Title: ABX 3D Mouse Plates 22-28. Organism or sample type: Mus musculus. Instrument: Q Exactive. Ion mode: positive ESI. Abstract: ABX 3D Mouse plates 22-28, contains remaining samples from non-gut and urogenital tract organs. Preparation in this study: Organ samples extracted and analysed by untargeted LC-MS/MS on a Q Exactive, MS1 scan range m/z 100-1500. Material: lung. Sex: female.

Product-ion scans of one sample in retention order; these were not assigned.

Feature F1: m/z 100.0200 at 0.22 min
58.933	57
58.998	589
59.941	140
59.999	55
77.009	332
82.014	999
83.015	54
84.081	66
95.019	47

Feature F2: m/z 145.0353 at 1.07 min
84.960	118
97.007	53
98.060	54
104.009	52
118.065	45
121.966	48
122.019	999

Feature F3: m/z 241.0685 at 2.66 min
181.047	999
241.068	408

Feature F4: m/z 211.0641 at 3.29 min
54.936	115
56.957	112
66.002	190
84.960	344
152.071	609
211.064	999

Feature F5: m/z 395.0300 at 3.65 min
349.029	73
367.039	999
385.048	722

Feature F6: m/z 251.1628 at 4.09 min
59.962	51
64.042	55
67.055	61
84.960	73
95.086	117
232.928	75
233.154	85
251.162	999

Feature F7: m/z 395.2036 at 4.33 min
56.923	60
159.821	82
274.796	63
395.200	999

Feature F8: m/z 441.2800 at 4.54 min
62.080	545
136.825	623
295.152	719
394.375	694
423.238	999

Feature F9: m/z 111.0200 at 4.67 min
56.965	54
70.942	272
70.958	57
77.999	85
78.999	40
79.018	41
87.004	457
88.004	999
88.952	74
89.002	214
97.010	320
98.007	100

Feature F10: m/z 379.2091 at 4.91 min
61.045	34
76.958	40
142.827	56
379.206	999

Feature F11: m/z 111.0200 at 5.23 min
70.942	296
70.958	44
77.999	120
87.004	630
88.004	999
88.952	98
89.002	287
97.010	361
98.007	105

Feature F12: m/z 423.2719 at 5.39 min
67.917	902
185.217	999

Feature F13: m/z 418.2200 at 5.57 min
119.086	999
120.089	713
121.092	182

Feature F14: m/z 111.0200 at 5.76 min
70.942	203
77.999	133
78.999	47
87.004	602
88.004	999
88.952	61
89.002	253
97.010	356
98.007	93

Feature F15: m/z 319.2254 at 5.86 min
61.984	42
67.054	81
69.070	54
79.054	70
81.070	82
83.086	51
86.039	50
93.070	58
94.904	60
95.086	74
107.086	61
139.922	43
143.086	49
301.215	191
319.222	999

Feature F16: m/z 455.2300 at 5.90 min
155.010	221
282.278	600
283.282	236
317.178	506
335.189	999
336.192	91
353.199	189
358.205	41
393.241	174
409.228	50

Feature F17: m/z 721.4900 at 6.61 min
86.097	168
184.073	999
335.221	43
353.231	45
721.485	209

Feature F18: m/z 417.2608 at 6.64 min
60.046	30
81.070	46
139.997	32
184.074	142
216.765	36
385.180	46
417.262	999

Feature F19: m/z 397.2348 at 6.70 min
57.070	47
85.029	37
119.085	92
184.073	95
193.061	46
228.131	48
397.236	999

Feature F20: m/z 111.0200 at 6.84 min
70.942	40
77.999	66
87.004	279
88.004	999
89.002	231
97.010	337
98.007	70

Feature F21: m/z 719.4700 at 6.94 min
86.097	218
117.022	42
125.000	57
184.073	999
694.551	41
694.666	46
719.465	166

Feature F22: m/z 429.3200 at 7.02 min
52.928	35
106.049	31
173.128	32
184.074	248
266.005	36
395.082	39
429.319	999

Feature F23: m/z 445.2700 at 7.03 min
86.097	62
98.984	453
155.010	901
172.916	43
183.042	999
184.073	83
245.228	46
313.071	45

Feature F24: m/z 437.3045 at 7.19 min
60.898	41
60.994	51
81.070	69
83.015	56
124.999	59
184.073	285
202.780	55
234.176	56
366.219	57
437.303	999

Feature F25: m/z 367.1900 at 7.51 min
116.972	321
116.984	208
131.000	142
145.016	139
157.016	107
158.995	313
170.995	161
173.011	477
174.990	596
177.005	281
181.052	142
185.011	179
187.027	144
189.006	444
191.021	93
199.026	95
203.021	126
285.135	246
303.146	999
321.157	414
326.163	96
339.167	116

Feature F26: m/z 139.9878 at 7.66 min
57.935	178
74.097	84
98.961	100
116.972	999
139.988	55

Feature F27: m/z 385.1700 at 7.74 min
131.000	88
140.985	366
143.000	109
167.000	94
170.995	351
174.990	371
177.020	184
184.074	87
185.011	260
186.990	99
189.005	999
191.000	107
197.009	103
203.021	166
203.038	101
205.052	86
209.012	165
211.027	185
215.021	205
215.039	89
223.026	201
385.167	955

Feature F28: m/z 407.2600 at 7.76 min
65.888	41
109.002	51
113.000	313
169.026	999
184.074	192
187.065	45
214.986	44
243.980	41
346.329	47
367.195	88

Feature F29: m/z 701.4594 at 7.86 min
86.096	222
146.982	112
184.073	999
185.077	103
517.387	51
518.391	74
701.458	61

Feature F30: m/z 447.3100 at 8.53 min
59.071	57
108.057	59
155.010	283
160.981	66
183.041	390
422.242	72
440.031	74
447.306	999

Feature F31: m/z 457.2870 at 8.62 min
74.022	48
74.994	49
75.938	47
105.931	57
115.964	126
116.145	53
187.230	66
237.797	63
289.098	85
345.163	390
347.101	53
401.225	999
426.002	66
457.286	70

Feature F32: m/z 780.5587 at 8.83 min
86.097	156
146.982	113
184.073	999

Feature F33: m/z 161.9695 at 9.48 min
111.969	999
121.076	798
129.073	823

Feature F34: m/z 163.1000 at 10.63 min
103.996	51
105.033	50
120.003	45
122.071	184
163.098	999

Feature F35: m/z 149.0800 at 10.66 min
63.962	30
107.061	37
108.055	77
110.084	43
126.067	36
133.165	35
149.082	999

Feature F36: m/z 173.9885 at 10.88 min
61.037	177
84.066	200
87.977	272
104.882	213
118.968	429
132.081	999

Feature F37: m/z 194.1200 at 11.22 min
58.066	115
87.977	91
135.044	538
135.054	77
159.130	43
194.117	999

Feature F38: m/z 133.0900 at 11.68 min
62.930	58
64.928	397
71.043	48
89.002	999
89.060	670
90.001	80
98.007	364
117.960	174
118.968	106
123.964	337

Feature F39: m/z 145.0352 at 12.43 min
62.929	137
84.960	104
90.948	46
97.007	53
103.956	93
104.009	42
118.967	60
121.966	963
122.019	999
126.955	89
